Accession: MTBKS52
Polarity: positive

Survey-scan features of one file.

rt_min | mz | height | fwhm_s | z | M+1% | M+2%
17.76 | 642.584 | 5.2e1 | 4 | - | - | -
17.76 | 524.516 | 5.0e1 | 7 | - | - | -
17.76 | 573.522 | 4.5e1 | 4 | - | - | -
17.76 | 710.661 | 4.4e1 | 5 | - | - | -
17.76 | 549.512 | 4.3e1 | 12 | - | - | -
17.76 | 699.647 | 3.8e1 | 3 | - | - | -
17.76 | 707.686 | 3.2e1 | 4 | - | - | -
17.76 | 445.318 | 3.1e1 | 4 | - | - | -
17.76 | 171.152 | 1.3e1 | 4 | - | - | -
17.77 | 587.532 | 5.3e1 | 6 | - | - | -
17.77 | 716.686 | 4.2e1 | 5 | - | - | -
17.77 | 357.266 | 4.2e1 | 7 | - | - | -
17.77 | 586.534 | 4.0e1 | 5 | - | - | -
17.77 | 664.468 | 1.5e1 | 9 | - | - | -
17.77 | 718.718 | 4.8e1 | 3 | - | - | -
17.77 | 558.510 | 3.6e1 | 5 | - | - | -
17.77 | 557.470 | 3.2e1 | 4 | - | - | -
17.77 | 570.489 | 2.6e1 | 3 | - | - | -
17.77 | 746.762 | 2.3e1 | 5 | - | - | -
17.77 | 685.453 | 2.1e1 | 6 | - | - | -
17.77 | 424.366 | 1.8e1 | 5 | - | - | -
17.78 | 406.335 | 3.0e1 | 6 | - | - | -
17.78 | 523.504 | 2.8e1 | 4 | - | - | -
17.78 | 147.934 | 1.4e1 | 4 | - | - | -
17.79 | 627.585 | 4.8e1 | 4 | - | - | -
17.79 | 391.288 | 2.8e1 | 7 | - | - | -
17.79 | 147.993 | 2.1e1 | 4 | - | - | -
17.82 | 224.994 | 3.0e1 | 3 | - | - | -
17.83 | 520.727 | 2.8e1 | 5 | - | - | -
17.83 | 423.773 | 2.5e1 | 4 | - | - | -
17.83 | 108.966 | 2.5e1 | 4 | - | - | -
17.83 | 427.778 | 2.1e1 | 4 | - | - | -
17.84 | 158.006 | 4.7e1 | 4 | - | - | -
17.85 | 140.961 | 4.5e1 | 3 | - | - | -
17.85 | 124.961 | 2.9e1 | 4 | - | - | -
17.86 | 126.967 | 3.6e1 | 9 | - | - | -
17.87 | 286.889 | 3.9e1 | 3 | - | - | -
17.87 | 125.968 | 3.1e1 | 6 | - | - | -
17.87 | 312.817 | 3.0e1 | 5 | - | - | -
17.87 | 342.819 | 2.7e1 | 4 | - | - | -
17.87 | 479.718 | 2.5e1 | 5 | - | - | -
17.88 | 353.840 | 5.3e1 | 4 | - | - | -
17.88 | 397.749 | 2.6e1 | 3 | - | - | -
17.88 | 431.735 | 1.6e1 | 3 | - | - | -
17.88 | 443.744 | 1.5e1 | 4 | - | - | -
17.88 | 133.933 | 4.5e1 | 4 | - | - | -
17.88 | 174.963 | 4.1e1 | 4 | - | - | -
17.88 | 314.822 | 2.8e1 | 4 | - | - | -
17.88 | 212.889 | 2.0e1 | 4 | - | - | -
17.89 | 148.938 | 2.0e1 | 4 | - | - | -
17.89 | 444.736 | 1.1e1 | 5 | - | - | -
17.89 | 648.591 | 9.1e0 | 4 | - | - | -
17.90 | 293.862 | 4.1e1 | 3 | - | - | -
17.90 | 201.978 | 3.3e1 | 3 | - | - | -
17.90 | 108.962 | 1.3e1 | 8 | - | - | -
17.91 | 187.961 | 1.6e1 | 4 | - | - | -
17.92 | 304.898 | 3.4e1 | 3 | - | - | -
17.92 | 300.906 | 2.3e1 | 3 | - | - | -
17.92 | 420.797 | 2.2e1 | 6 | - | - | -
17.93 | 172.966 | 4.5e1 | 4 | - | - | -
17.93 | 110.522 | 3.5e1 | 12 | - | - | -
17.93 | 299.905 | 3.4e1 | 4 | - | - | -
17.93 | 434.728 | 2.6e1 | 4 | - | - | -
17.94 | 156.971 | 5.0e1 | 5 | - | - | -
17.94 | 425.784 | 2.0e1 | 3 | - | - | -
17.94 | 127.973 | 1.8e1 | 4 | - | - | -
17.94 | 176.979 | 1.6e1 | 7 | - | - | -
17.94 | 138.995 | 2.6e1 | 6 | - | - | -
17.94 | 146.978 | 2.3e1 | 8 | - | - | -
17.94 | 409.788 | 1.2e1 | 3 | - | - | -
17.94 | 123.960 | 1.0e1 | 5 | - | - | -
17.94 | 143.044 | 9.4e0 | 5 | - | - | -
17.95 | 494.821 | 3.4e1 | 6 | - | - | -
17.95 | 156.001 | 1.8e1 | 4 | - | - | -
17.95 | 109.024 | 1.7e1 | 16 | - | - | -
17.95 | 272.908 | 9.1e0 | 10 | - | - | -
17.96 | 117.938 | 3.4e1 | 5 | - | - | -
17.96 | 144.989 | 2.7e1 | 4 | - | - | -
17.97 | 163.994 | 1.6e1 | 9 | - | - | -
17.97 | 451.796 | 1.6e1 | 7 | - | - | -
17.97 | 435.720 | 1.1e1 | 6 | - | - | -
17.98 | 299.907 | 3.4e1 | 6 | - | - | -
17.98 | 109.022 | 1.8e1 | 11 | - | - | -
17.98 | 102.017 | 1.7e1 | 10 | - | - | -
17.98 | 117.967 | 1.3e1 | 5 | - | - | -
17.98 | 122.968 | 1.2e1 | 6 | - | - | -
17.98 | 510.841 | 1.1e1 | 3 | - | - | -
17.99 | 597.647 | 2.0e1 | 2 | - | - | -
17.99 | 136.463 | 1.6e1 | 6 | - | - | -
17.99 | 247.871 | 1.5e1 | 3 | - | - | -
17.99 | 454.788 | 1.5e1 | 3 | - | - | -
17.99 | 218.870 | 1.4e1 | 4 | - | - | -
17.99 | 180.998 | 1.4e1 | 3 | - | - | -
17.99 | 263.870 | 3.4e1 | 5 | - | - | -
17.99 | 131.974 | 2.9e1 | 10 | - | - | -
17.99 | 525.722 | 2.3e1 | 6 | - | - | -
17.99 | 238.379 | 1.5e1 | 3 | - | - | -
17.99 | 185.928 | 1.5e1 | 6 | - | - | -
17.99 | 148.475 | 1.1e1 | 9 | - | - | -
18.00 | 304.896 | 4.3e1 | 8 | - | - | -
